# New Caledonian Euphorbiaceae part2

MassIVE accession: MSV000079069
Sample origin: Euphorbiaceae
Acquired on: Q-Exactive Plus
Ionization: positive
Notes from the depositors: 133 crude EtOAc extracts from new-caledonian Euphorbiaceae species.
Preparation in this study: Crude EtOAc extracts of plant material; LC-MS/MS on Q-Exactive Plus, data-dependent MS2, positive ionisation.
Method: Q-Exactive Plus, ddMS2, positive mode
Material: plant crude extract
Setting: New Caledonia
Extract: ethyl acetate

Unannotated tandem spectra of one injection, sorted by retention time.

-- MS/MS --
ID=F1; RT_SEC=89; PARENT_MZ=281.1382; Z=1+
|m/z (Th)|abundance|
|:-:|:-:|
|81.070|43|
|85.029|29|
|109.065|100|
|121.065|57|
|121.101|67|
|131.086|50|
|133.101|32|
|135.081|27|
|137.060|52|
|147.080|55|
|149.096|30|
|153.018|42|
|159.080|33|
|161.096|26|
|161.132|29|
|165.055|27|
|171.117|27|
|173.132|27|
|175.076|42|
|189.127|48|
|217.122|47|
|281.139|47|

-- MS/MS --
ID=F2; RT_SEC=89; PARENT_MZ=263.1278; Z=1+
|m/z (Th)|abundance|
|:-:|:-:|
|81.070|23|
|109.065|40|
|119.086|27|
|121.065|27|
|121.101|24|
|131.086|63|
|147.081|66|
|148.088|41|
|159.081|100|
|161.096|89|
|171.117|23|
|173.096|42|
|175.075|84|
|177.091|23|
|185.096|25|
|187.112|96|
|189.091|29|
|189.127|53|
|193.086|23|
|199.112|54|
|217.122|29|
|263.128|58|

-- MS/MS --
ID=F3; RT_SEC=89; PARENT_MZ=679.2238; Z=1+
|m/z (Th)|abundance|
|:-:|:-:|
|123.044|24|
|137.060|8|
|139.039|4|
|147.044|4|
|149.060|11|
|155.070|7|
|161.060|3|
|163.039|53|
|165.055|21|
|167.070|100|
|175.039|3|
|177.055|83|
|191.070|8|
|193.050|27|
|193.085|2|
|197.081|10|
|207.065|4|
|209.081|31|
|227.090|5|
|297.075|7|
|329.102|13|
|347.112|2|

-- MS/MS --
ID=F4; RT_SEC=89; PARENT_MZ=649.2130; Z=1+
|m/z (Th)|abundance|
|:-:|:-:|
|85.029|10|
|119.049|18|
|123.044|27|
|127.039|5|
|135.044|8|
|137.060|100|
|139.039|16|
|147.044|98|
|148.047|3|
|149.060|6|
|151.075|7|
|161.059|5|
|163.039|44|
|165.055|10|
|167.070|11|
|177.054|4|
|179.070|59|
|193.049|19|
|267.064|4|
|287.091|5|
|299.091|17|
|317.101|4|

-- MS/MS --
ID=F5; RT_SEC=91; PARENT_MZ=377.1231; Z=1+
|m/z (Th)|abundance|
|:-:|:-:|
|69.034|100|
|83.050|78|
|95.013|28|
|111.044|80|
|113.024|64|
|137.060|21|
|143.086|22|
|147.080|18|
|151.075|20|
|157.101|22|
|171.080|19|
|173.096|24|
|175.075|28|
|183.080|21|
|201.091|30|
|203.070|31|
|213.127|23|
|223.112|20|
|229.122|23|
|239.107|21|
|241.122|20|
|331.117|27|

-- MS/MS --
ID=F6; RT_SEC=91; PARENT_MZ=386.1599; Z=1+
|m/z (Th)|abundance|
|:-:|:-:|
|70.066|100|
|123.044|12|
|147.044|4|
|165.055|9|
|177.054|42|
|329.102|9|

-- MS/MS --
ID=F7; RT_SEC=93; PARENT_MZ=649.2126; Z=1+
|m/z (Th)|abundance|
|:-:|:-:|
|85.029|9|
|119.049|12|
|123.044|12|
|137.060|100|
|138.063|2|
|139.039|7|
|147.044|56|
|151.039|2|
|151.075|2|
|163.039|23|
|165.055|5|
|179.070|41|
|193.050|12|
|287.092|4|
|299.092|11|
|317.102|4|

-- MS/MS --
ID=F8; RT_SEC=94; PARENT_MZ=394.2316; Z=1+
|m/z (Th)|abundance|
|:-:|:-:|
|266.184|29|
|267.186|1|
|376.221|1|
|377.204|1|
|394.231|100|

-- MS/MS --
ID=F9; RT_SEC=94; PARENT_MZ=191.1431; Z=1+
|m/z (Th)|abundance|
|:-:|:-:|
|61.011|11|
|81.070|8|
|93.070|15|
|95.086|11|
|105.070|18|
|107.086|52|
|109.101|8|
|119.086|18|
|121.101|32|
|131.086|47|
|133.101|100|
|135.080|17|
|135.117|11|
|145.101|25|
|146.946|10|
|147.117|14|
|149.096|9|
|149.133|31|
|158.109|15|
|163.148|12|
|173.132|64|
|191.143|86|

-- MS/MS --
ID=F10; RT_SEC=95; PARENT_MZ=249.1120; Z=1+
|m/z (Th)|abundance|
|:-:|:-:|
|128.062|6|
|129.070|21|
|131.085|38|
|141.069|6|
|143.086|13|
|144.057|8|
|157.065|14|
|159.080|78|
|161.096|25|
|170.072|6|
|171.080|18|
|187.075|54|
|188.925|8|
|189.091|30|
|198.067|7|
|199.075|9|
|204.078|35|
|205.085|6|
|216.078|13|
|221.116|7|
|231.101|21|
|249.112|100|

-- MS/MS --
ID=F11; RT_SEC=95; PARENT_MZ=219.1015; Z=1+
|m/z (Th)|abundance|
|:-:|:-:|
|58.066|23|
|129.070|12|
|131.085|29|
|134.956|7|
|141.070|14|
|157.011|11|
|157.065|19|
|158.073|7|
|159.007|18|
|159.080|28|
|169.065|14|
|170.073|6|
|174.067|48|
|174.091|12|
|175.075|11|
|186.067|12|
|189.091|100|
|190.094|9|
|191.107|6|
|192.962|9|
|201.091|39|
|219.101|40|

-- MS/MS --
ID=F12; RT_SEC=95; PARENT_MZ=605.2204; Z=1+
|m/z (Th)|abundance|
|:-:|:-:|
|185.042|6|
|205.049|3|
|411.138|12|
|427.135|28|
|428.140|6|
|442.159|17|
|443.168|100|
|444.168|7|
|516.820|3|
|535.762|3|
|605.221|92|

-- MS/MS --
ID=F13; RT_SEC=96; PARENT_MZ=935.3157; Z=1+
|m/z (Th)|abundance|
|:-:|:-:|
|185.042|4|
|371.110|7|
|417.155|4|
|435.162|2|
|461.141|26|
|462.145|2|
|479.152|100|
|480.156|10|

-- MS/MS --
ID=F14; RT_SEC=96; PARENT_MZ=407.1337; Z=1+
|m/z (Th)|abundance|
|:-:|:-:|
|69.034|67|
|83.013|25|
|83.050|47|
|95.050|18|
|97.029|22|
|111.044|100|
|121.065|20|
|123.044|18|
|135.081|20|
|137.060|21|
|145.065|17|
|149.060|28|
|151.039|19|
|161.060|17|
|163.075|26|
|177.055|31|
|189.055|26|
|191.070|26|
|219.065|28|
|241.085|17|
|255.102|17|
|375.107|63|

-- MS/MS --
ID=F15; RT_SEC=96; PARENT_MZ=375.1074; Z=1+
|m/z (Th)|abundance|
|:-:|:-:|
|69.034|52|
|83.013|23|
|83.050|38|
|95.050|17|
|97.029|19|
|111.044|100|
|121.065|19|
|123.044|15|
|135.080|14|
|137.060|20|
|145.065|12|
|149.060|20|
|151.039|13|
|161.060|15|
|163.075|20|
|165.055|13|
|177.055|24|
|189.055|18|
|191.070|23|
|209.096|12|
|219.065|33|
|375.107|71|

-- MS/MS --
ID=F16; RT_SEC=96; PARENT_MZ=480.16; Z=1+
|m/z (Th)|abundance|
|:-:|:-:|
|153.018|6|
|161.059|5|
|185.042|21|
|291.083|2|
|317.098|8|
|319.044|3|
|371.110|51|
|372.114|16|
|417.112|10|
|417.152|11|
|418.110|4|
|418.161|3|
|433.146|15|
|434.150|6|
|435.162|6|
|447.124|5|
|461.142|100|
|462.145|40|
|463.144|3|
|480.155|45|

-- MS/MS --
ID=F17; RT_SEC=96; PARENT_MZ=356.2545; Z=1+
|m/z (Th)|abundance|
|:-:|:-:|
|85.065|14|
|96.081|7|
|113.060|10|
|114.092|100|
|131.118|10|
|190.123|6|
|207.149|3|
|208.133|20|
|226.192|2|
|227.176|13|
|244.202|5|
|338.244|2|

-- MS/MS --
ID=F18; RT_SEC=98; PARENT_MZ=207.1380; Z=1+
|m/z (Th)|abundance|
|:-:|:-:|
|67.055|13|
|85.065|11|
|93.070|9|
|95.086|100|
|96.089|5|
|105.070|11|
|107.086|22|
|119.086|26|
|121.101|18|
|123.081|76|
|123.117|7|
|133.101|6|
|135.117|5|
|137.096|6|
|147.080|7|
|147.117|14|
|149.096|69|
|161.132|24|
|165.127|15|
|171.117|5|
|189.127|25|
|207.138|30|

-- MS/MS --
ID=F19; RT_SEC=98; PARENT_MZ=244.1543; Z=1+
|m/z (Th)|abundance|
|:-:|:-:|
|85.065|74|
|113.060|44|
|114.092|100|
|115.095|2|
|132.102|16|

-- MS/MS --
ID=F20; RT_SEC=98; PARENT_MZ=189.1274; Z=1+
|m/z (Th)|abundance|
|:-:|:-:|
|63.962|6|
|69.034|8|
|81.070|3|
|93.070|4|
|105.070|12|
|119.086|28|
|131.085|6|
|133.065|4|
|133.101|10|
|135.080|4|
|143.086|4|
|144.947|4|
|145.101|4|
|147.080|18|
|147.117|24|
|156.093|9|
|160.088|5|
|161.096|9|
|161.132|28|
|171.117|19|
|174.104|27|
|189.127|100|

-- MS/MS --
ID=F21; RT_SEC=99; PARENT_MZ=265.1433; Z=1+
|m/z (Th)|abundance|
|:-:|:-:|
|64.046|35|
|69.034|38|
|93.070|31|
|95.049|46|
|105.070|45|
|109.065|34|
|111.044|31|
|119.086|70|
|121.065|39|
|131.086|34|
|135.080|82|
|145.101|35|
|147.080|48|
|159.080|54|
|159.117|55|
|161.096|46|
|165.091|48|
|173.132|37|
|175.076|100|
|175.112|53|
|187.111|46|
|201.127|45|

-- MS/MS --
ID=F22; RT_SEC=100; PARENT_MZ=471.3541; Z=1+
|m/z (Th)|abundance|
|:-:|:-:|
|63.956|8|
|96.081|24|
|113.108|9|
|114.092|100|
|115.076|3|
|132.102|12|
|209.165|38|
|210.149|4|
|226.191|8|
|227.175|47|
|228.159|78|
|229.163|6|
|245.186|46|
|322.249|27|
|340.259|24|
|341.243|38|
|358.270|52|
|359.273|6|
|435.334|4|
|453.343|32|
|454.333|9|
|471.354|40|

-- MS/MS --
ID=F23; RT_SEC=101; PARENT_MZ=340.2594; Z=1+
|m/z (Th)|abundance|
|:-:|:-:|
|64.047|14|
|69.070|14|
|79.055|4|
|96.081|78|
|97.065|4|
|113.108|32|
|114.092|92|
|115.075|5|
|209.165|100|
|210.168|4|
|226.191|9|
|227.175|48|
|228.159|12|
|228.178|3|
|322.249|30|
|340.259|69|

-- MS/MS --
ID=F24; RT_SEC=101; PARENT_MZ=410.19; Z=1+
|m/z (Th)|abundance|
|:-:|:-:|
|203.052|15|
|247.131|4|
|410.186|100|

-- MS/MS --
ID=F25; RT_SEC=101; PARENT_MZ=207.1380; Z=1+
|m/z (Th)|abundance|
|:-:|:-:|
|81.070|16|
|93.070|26|
|95.086|42|
|105.070|55|
|107.086|46|
|109.065|31|
|109.101|21|
|119.086|74|
|121.101|28|
|123.081|60|
|133.101|27|
|135.080|28|
|137.096|74|
|147.080|27|
|147.117|100|
|149.096|44|
|151.076|15|
|161.132|87|
|171.116|19|
|184.969|28|
|189.127|55|
|207.138|79|

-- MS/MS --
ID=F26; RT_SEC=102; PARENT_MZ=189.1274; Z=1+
|m/z (Th)|abundance|
|:-:|:-:|
|63.924|12|
|69.034|19|
|79.022|6|
|93.070|6|
|105.070|25|
|107.086|7|
|119.086|40|
|133.065|6|
|133.101|20|
|135.081|6|
|143.085|14|
|144.947|10|
|145.101|10|
|147.080|22|
|147.117|42|
|156.093|15|
|159.117|6|
|161.096|11|
|161.132|34|
|171.117|37|
|174.104|13|
|189.127|100|

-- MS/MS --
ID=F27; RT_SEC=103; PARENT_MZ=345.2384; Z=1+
|m/z (Th)|abundance|
|:-:|:-:|
|55.055|3|
|69.070|3|
|96.081|7|
|101.060|3|
|113.108|2|
|114.092|100|
|115.075|4|
|115.095|2|
|123.044|3|
|132.102|16|
|137.060|4|
|151.039|3|
|193.086|3|
|214.143|3|
|227.175|8|
|228.159|58|
|229.162|2|
|245.186|15|
|327.227|24|

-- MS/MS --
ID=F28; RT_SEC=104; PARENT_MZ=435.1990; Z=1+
|m/z (Th)|abundance|
|:-:|:-:|
|57.034|1|
|74.061|1|
|153.019|1|
|172.850|1|
|203.052|2|
|210.826|1|
|215.143|1|
|273.145|2|
|282.068|1|
|314.676|1|
|435.199|100|

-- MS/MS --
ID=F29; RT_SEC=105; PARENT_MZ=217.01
|m/z (Th)|abundance|
|:-:|:-:|
|61.011|11|
|79.022|2|
|105.070|3|
|107.086|4|
|119.085|4|
|131.085|3|
|133.101|4|
|139.000|6|
|143.085|6|
|145.101|3|
|147.081|3|
|157.011|100|
|157.101|5|
|158.014|2|
|159.116|3|
|161.096|5|
|171.080|3|
|171.117|3|
|174.985|3|
|189.091|11|
|199.075|3|
|199.148|6|

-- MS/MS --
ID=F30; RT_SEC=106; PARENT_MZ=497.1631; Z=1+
|m/z (Th)|abundance|
|:-:|:-:|
|62.017|3|
|65.043|3|
|114.091|4|
|137.019|3|
|161.179|3|
|185.042|5|
|194.858|3|
|291.121|5|
|296.103|4|
|323.653|3|
|335.110|100|
|336.113|7|
|497.162|17|

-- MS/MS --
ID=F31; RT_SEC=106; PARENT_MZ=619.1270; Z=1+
|m/z (Th)|abundance|
|:-:|:-:|
|153.018|5|
|185.042|4|
|229.068|9|
|317.084|100|
|318.089|4|
|324.023|11|
|325.031|6|
|619.126|16|

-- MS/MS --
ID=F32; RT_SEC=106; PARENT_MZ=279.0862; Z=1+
|m/z (Th)|abundance|
|:-:|:-:|
|95.050|48|
|97.029|42|
|111.044|29|
|119.086|32|
|123.044|29|
|131.085|35|
|147.080|54|
|149.023|39|
|149.060|64|
|153.018|33|
|157.065|86|
|159.080|61|
|161.059|29|
|175.075|68|
|177.091|32|
|185.060|100|
|187.075|52|
|203.070|56|
|205.086|30|
|231.065|24|
|233.081|32|
|279.089|36|

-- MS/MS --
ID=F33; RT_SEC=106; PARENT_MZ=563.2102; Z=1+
|m/z (Th)|abundance|
|:-:|:-:|
|87.105|5|
|153.018|6|
|159.042|9|
|197.929|5|
|203.215|5|
|269.935|5|
|310.148|6|
|351.104|6|
|366.127|43|
|401.155|6|
|483.478|5|
|563.210|100|

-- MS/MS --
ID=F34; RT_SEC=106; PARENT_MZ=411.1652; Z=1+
|m/z (Th)|abundance|
|:-:|:-:|
|69.034|43|
|97.065|37|
|105.071|31|
|111.045|81|
|119.086|31|
|123.044|33|
|125.023|46|
|133.065|43|
|135.081|33|
|137.060|43|
|139.039|34|
|151.076|41|
|161.059|71|
|163.076|41|
|175.075|88|
|179.070|47|
|187.075|42|
|189.055|37|
|191.071|100|
|199.112|32|
|201.091|34|
|253.125|30|

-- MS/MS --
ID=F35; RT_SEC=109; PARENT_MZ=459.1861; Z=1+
|m/z (Th)|abundance|
|:-:|:-:|
|59.050|21|
|85.029|39|
|89.060|100|
|97.065|10|
|111.044|29|
|121.065|21|
|123.044|16|
|127.039|10|
|133.086|17|
|135.044|11|
|137.060|13|
|149.060|25|
|155.070|9|
|159.066|9|
|161.060|10|
|167.070|11|
|181.086|29|
|187.075|34|
|207.066|10|
|209.081|9|
|237.075|29|
|269.102|47|

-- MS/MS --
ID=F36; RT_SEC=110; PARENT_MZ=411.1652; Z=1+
|m/z (Th)|abundance|
|:-:|:-:|
|69.034|64|
|83.050|52|
|95.050|56|
|105.070|47|
|111.044|86|
|123.044|46|
|135.081|57|
|137.060|53|
|147.081|50|
|159.081|74|
|161.060|68|
|161.096|53|
|163.075|75|
|173.096|88|
|183.081|55|
|185.096|65|
|187.076|58|
|195.117|49|
|201.091|100|
|223.112|49|
|229.086|81|
|247.096|55|

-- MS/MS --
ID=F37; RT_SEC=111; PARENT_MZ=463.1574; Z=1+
|m/z (Th)|abundance|
|:-:|:-:|
|63.967|11|
|63.971|31|
|223.197|3|
|387.140|6|
|419.167|16|
|431.129|4|
|463.158|100|

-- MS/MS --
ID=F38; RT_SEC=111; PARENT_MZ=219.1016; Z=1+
|m/z (Th)|abundance|
|:-:|:-:|
|129.070|14|
|131.086|28|
|137.060|3|
|141.070|18|
|157.011|4|
|157.065|20|
|158.073|8|
|159.007|6|
|159.081|30|
|161.096|4|
|169.065|15|
|170.073|6|
|174.068|51|
|175.075|12|
|186.067|12|
|188.083|4|
|189.091|100|
|190.094|7|
|191.106|6|
|201.091|44|
|202.094|3|
|219.102|41|

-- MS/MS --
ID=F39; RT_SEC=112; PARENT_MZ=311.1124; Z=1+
|m/z (Th)|abundance|
|:-:|:-:|
|119.086|17|
|131.086|14|
|135.080|8|
|147.081|20|
|157.065|10|
|159.081|26|
|161.060|11|
|161.096|10|
|163.075|11|
|175.075|100|
|179.070|14|
|185.060|9|
|187.075|17|
|189.091|25|
|203.070|48|
|205.086|7|
|217.086|9|
|230.057|13|
|231.065|23|
|235.097|18|
|245.081|27|
|263.091|10|

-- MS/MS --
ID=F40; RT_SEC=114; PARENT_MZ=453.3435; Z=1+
|m/z (Th)|abundance|
|:-:|:-:|
|63.963|12|
|63.966|15|
|96.081|30|
|113.107|15|
|114.091|93|
|153.019|10|
|203.052|6|
|208.181|6|
|209.165|100|
|210.168|3|
|226.191|37|
|227.175|16|
|227.194|4|
|228.159|39|
|321.264|6|
|322.248|74|
|323.251|9|
|339.274|13|
|340.258|14|
|435.333|47|
|436.336|7|
|453.343|60|

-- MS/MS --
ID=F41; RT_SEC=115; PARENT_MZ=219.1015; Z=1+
|m/z (Th)|abundance|
|:-:|:-:|
|129.070|13|
|131.049|3|
|131.086|29|
|137.060|3|
|141.070|17|
|157.065|19|
|158.073|8|
|159.007|3|
|159.080|28|
|161.096|3|
|169.064|14|
|170.072|6|
|174.067|48|
|175.075|13|
|186.067|11|
|188.083|3|
|189.091|100|
|190.094|7|
|191.106|5|
|201.091|38|
|202.094|2|
|219.101|41|

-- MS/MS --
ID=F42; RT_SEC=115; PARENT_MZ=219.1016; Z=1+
|m/z (Th)|abundance|
|:-:|:-:|
|129.070|18|
|131.085|30|
|132.089|6|
|134.956|5|
|141.070|20|
|142.073|4|
|157.065|19|
|158.072|10|
|159.080|29|
|160.084|7|
|169.065|14|
|170.071|7|
|174.067|53|
|175.073|17|
|186.067|13|
|187.072|4|
|189.091|100|
|190.094|26|
|191.108|5|
|201.091|43|
|202.094|11|
|219.101|39|

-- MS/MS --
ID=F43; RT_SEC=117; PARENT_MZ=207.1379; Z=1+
|m/z (Th)|abundance|
|:-:|:-:|
|63.915|7|
|67.055|13|
|69.034|7|
|85.065|12|
|93.070|9|
|95.086|100|
|105.070|13|
|107.086|22|
|119.086|27|
|121.101|20|
|123.081|85|
|123.117|8|
|133.101|8|
|137.096|8|
|147.080|8|
|147.117|19|
|149.096|64|
|161.132|32|
|165.127|18|
|171.117|6|
|189.127|33|
|207.138|36|

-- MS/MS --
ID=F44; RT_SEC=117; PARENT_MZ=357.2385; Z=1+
|m/z (Th)|abundance|
|:-:|:-:|
|69.070|3|
|85.065|21|
|96.081|9|
|112.076|2|
|113.060|15|
|113.108|2|
|114.092|100|
|115.076|2|
|115.095|2|
|132.102|11|
|166.122|3|
|190.123|7|
|207.149|3|
|208.133|21|
|227.175|7|
|228.159|21|
|245.186|8|

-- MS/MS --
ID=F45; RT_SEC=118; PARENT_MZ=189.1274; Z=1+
|m/z (Th)|abundance|
|:-:|:-:|
|64.078|6|
|69.034|7|
|81.071|4|
|93.070|3|
|105.070|12|
|119.086|26|
|129.070|5|
|131.085|7|
|133.065|5|
|133.101|12|
|143.085|5|
|144.947|4|
|145.101|5|
|147.080|19|
|147.117|20|
|156.093|10|
|160.088|3|
|161.096|9|
|161.132|26|
|171.117|20|
|174.104|24|
|189.127|100|

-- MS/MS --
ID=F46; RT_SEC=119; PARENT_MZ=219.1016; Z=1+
|m/z (Th)|abundance|
|:-:|:-:|
|95.086|13|
|105.070|8|
|107.086|10|
|129.070|13|
|131.086|36|
|134.956|9|
|141.070|18|
|145.101|14|
|157.011|9|
|157.065|19|
|159.006|15|
|159.080|31|
|159.117|12|
|169.064|15|
|173.132|9|
|174.067|47|
|175.075|15|
|186.067|14|
|189.091|100|
|201.091|44|
|201.163|12|
|219.101|46|

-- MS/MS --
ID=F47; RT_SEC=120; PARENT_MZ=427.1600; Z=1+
|m/z (Th)|abundance|
|:-:|:-:|
|97.065|23|
|109.065|33|
|121.065|24|
|125.024|100|
|137.060|34|
|149.060|36|
|149.096|29|
|159.080|29|
|163.075|45|
|173.096|24|
|177.055|39|
|177.091|27|
|189.055|27|
|197.096|21|
|201.091|21|
|205.085|31|
|215.107|25|
|225.092|21|
|239.107|21|
|243.101|21|
|267.103|23|
|359.112|38|

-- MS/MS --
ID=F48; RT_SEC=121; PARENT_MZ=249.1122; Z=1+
|m/z (Th)|abundance|
|:-:|:-:|
|129.070|21|
|131.086|38|
|141.070|6|
|143.086|11|
|144.057|7|
|145.065|8|
|157.065|17|
|159.080|78|
|161.096|24|
|169.076|7|
|170.072|9|
|171.080|16|
|173.060|8|
|187.075|57|
|189.091|32|
|199.075|10|
|203.070|6|
|204.078|36|
|216.078|13|
|221.117|7|
|231.102|21|
|249.112|100|

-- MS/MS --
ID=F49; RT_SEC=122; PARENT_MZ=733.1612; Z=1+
|m/z (Th)|abundance|
|:-:|:-:|
|69.034|5|
|73.029|14|
|97.029|2|
|127.039|11|
|153.018|100|
|154.022|2|
|171.029|6|
|237.039|3|
|287.055|30|
|288.058|2|

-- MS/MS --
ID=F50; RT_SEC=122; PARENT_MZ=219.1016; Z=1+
|m/z (Th)|abundance|
|:-:|:-:|
|129.070|15|
|131.086|28|
|134.956|5|
|141.070|17|
|150.951|4|
|157.011|5|
|157.065|20|
|158.073|8|
|159.007|9|
|159.080|29|
|159.116|4|
|169.065|14|
|170.073|5|
|174.067|45|
|175.075|11|
|186.068|13|
|189.091|100|
|190.094|7|
|191.106|5|
|192.962|4|
|201.091|43|
|219.101|42|

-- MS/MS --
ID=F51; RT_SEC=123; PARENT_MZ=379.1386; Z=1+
|m/z (Th)|abundance|
|:-:|:-:|
|95.049|24|
|97.065|21|
|125.060|29|
|137.060|41|
|149.060|30|
|177.055|65|
|185.096|37|
|197.096|23|
|199.112|26|
|207.065|23|
|209.097|37|
|211.112|23|
|213.091|45|
|217.049|35|
|227.106|58|
|237.091|34|
|241.085|22|
|255.101|43|
|273.112|100|
|283.097|27|
|287.127|24|
|319.117|34|

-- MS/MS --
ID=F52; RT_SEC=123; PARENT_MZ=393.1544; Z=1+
|m/z (Th)|abundance|
|:-:|:-:|
|95.050|23|
|97.065|22|
|121.065|38|
|125.060|34|
|135.044|22|
|137.060|22|
|145.065|25|
|147.080|100|
|149.023|21|
|153.055|29|
|157.101|22|
|161.060|19|
|169.101|20|
|171.080|19|
|173.060|20|
|185.096|60|
|189.091|23|
|193.086|75|
|203.107|37|
|213.091|61|
|231.101|62|
|301.108|40|

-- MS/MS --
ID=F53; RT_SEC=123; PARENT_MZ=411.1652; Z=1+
|m/z (Th)|abundance|
|:-:|:-:|
|97.065|22|
|107.086|23|
|121.065|44|
|131.086|23|
|135.044|22|
|147.080|100|
|149.096|46|
|153.054|22|
|157.101|44|
|159.080|22|
|161.059|24|
|163.075|67|
|169.101|23|
|173.059|22|
|177.091|25|
|185.096|55|
|193.086|64|
|203.106|53|
|205.086|49|
|213.091|62|
|231.102|47|
|273.112|24|

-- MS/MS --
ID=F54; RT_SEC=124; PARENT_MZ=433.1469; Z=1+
|m/z (Th)|abundance|
|:-:|:-:|
|96.968|1|
|151.915|2|
|154.113|2|
|160.958|1|
|196.897|1|
|206.056|10|
|272.106|2|
|310.377|1|
|389.156|16|
|433.146|100|

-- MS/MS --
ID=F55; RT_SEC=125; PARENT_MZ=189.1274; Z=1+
|m/z (Th)|abundance|
|:-:|:-:|
|69.034|21|
|81.070|6|
|93.070|7|
|95.086|6|
|105.070|25|
|107.086|5|
|119.049|7|
|119.086|43|
|129.070|5|
|133.065|9|
|133.101|19|
|135.080|6|
|143.085|15|
|145.101|12|
|147.080|25|
|147.117|40|
|156.093|14|
|161.096|12|
|161.132|37|
|171.117|38|
|174.104|11|
|189.127|100|

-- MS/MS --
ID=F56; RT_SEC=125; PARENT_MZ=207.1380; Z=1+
|m/z (Th)|abundance|
|:-:|:-:|
|69.070|11|
|93.070|15|
|95.086|14|
|105.070|33|
|107.086|30|
|109.065|11|
|119.086|57|
|121.101|21|
|123.081|28|
|133.101|31|
|135.080|18|
|137.096|12|
|147.080|20|
|147.117|100|
|149.096|19|
|161.132|73|
|163.112|12|
|171.117|15|
|177.127|14|
|184.969|23|
|189.127|43|
|207.138|74|

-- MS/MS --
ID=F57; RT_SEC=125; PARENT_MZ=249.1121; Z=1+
|m/z (Th)|abundance|
|:-:|:-:|
|129.070|23|
|131.086|35|
|141.070|7|
|143.085|9|
|144.057|6|
|145.065|8|
|157.065|18|
|159.080|77|
|161.096|24|
|169.076|6|
|170.072|7|
|171.080|18|
|173.060|9|
|187.075|56|
|189.091|30|
|198.067|6|
|199.075|9|
|204.078|37|
|216.078|11|
|221.117|7|
|231.101|23|
|249.112|100|

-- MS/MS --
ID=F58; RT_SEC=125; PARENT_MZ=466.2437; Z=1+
|m/z (Th)|abundance|
|:-:|:-:|
|107.029|2|
|114.091|5|
|142.077|2|
|153.018|48|
|175.027|2|
|187.075|9|
|189.091|3|
|249.112|100|
|250.115|4|
|251.816|2|
|276.784|3|
|303.049|12|
|304.053|20|
|329.748|2|
|389.977|2|

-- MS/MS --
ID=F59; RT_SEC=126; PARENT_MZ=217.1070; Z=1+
|m/z (Th)|abundance|
|:-:|:-:|
|55.055|9|
|67.055|2|
|83.050|18|
|83.086|3|
|85.065|4|
|87.044|5|
|89.024|5|
|89.060|8|
|101.060|15|
|111.044|64|
|113.060|2|
|127.075|8|
|129.055|5|
|155.070|100|
|156.074|5|
|157.011|6|
|173.081|39|
|174.085|2|
|199.096|3|
|217.107|21|

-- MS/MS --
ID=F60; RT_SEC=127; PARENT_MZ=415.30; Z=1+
|m/z (Th)|abundance|
|:-:|:-:|
|96.081|3|
|113.108|3|
|114.092|100|
|115.076|2|
|115.095|10|
|132.102|4|
|169.134|3|
|209.165|3|
|227.175|6|
|228.159|24|
|229.163|6|
|245.186|8|
|340.259|2|
|341.241|5|
|342.246|3|

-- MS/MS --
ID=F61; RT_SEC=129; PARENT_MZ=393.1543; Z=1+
|m/z (Th)|abundance|
|:-:|:-:|
|63.978|23|
|95.049|31|
|97.065|38|
|105.070|25|
|109.065|23|
|121.065|46|
|125.060|59|
|133.065|23|
|135.044|23|
|137.060|41|
|145.065|26|
|147.080|100|
|149.060|29|
|157.101|43|
|169.101|25|
|185.096|66|
|193.086|58|
|199.112|25|
|203.107|28|
|213.091|53|
|227.106|24|
|231.101|39|

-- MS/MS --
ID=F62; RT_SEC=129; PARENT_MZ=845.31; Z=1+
|m/z (Th)|abundance|
|:-:|:-:|
|135.024|2|
|273.111|2|
|317.095|3|
|361.086|2|
|379.097|3|
|433.147|100|
|434.150|99|
|435.153|28|

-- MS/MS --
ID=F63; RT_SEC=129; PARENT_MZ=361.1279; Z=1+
|m/z (Th)|abundance|
|:-:|:-:|
|63.952|40|
|95.049|57|
|97.065|50|
|109.065|65|
|123.044|52|
|137.060|89|
|147.080|72|
|155.070|39|
|175.075|61|
|185.096|66|
|193.086|43|
|203.107|40|
|207.065|81|
|213.091|100|
|231.101|79|
|241.086|38|
|255.101|41|
|269.117|72|
|297.112|84|
|315.122|86|
|343.118|57|
|361.128|86|
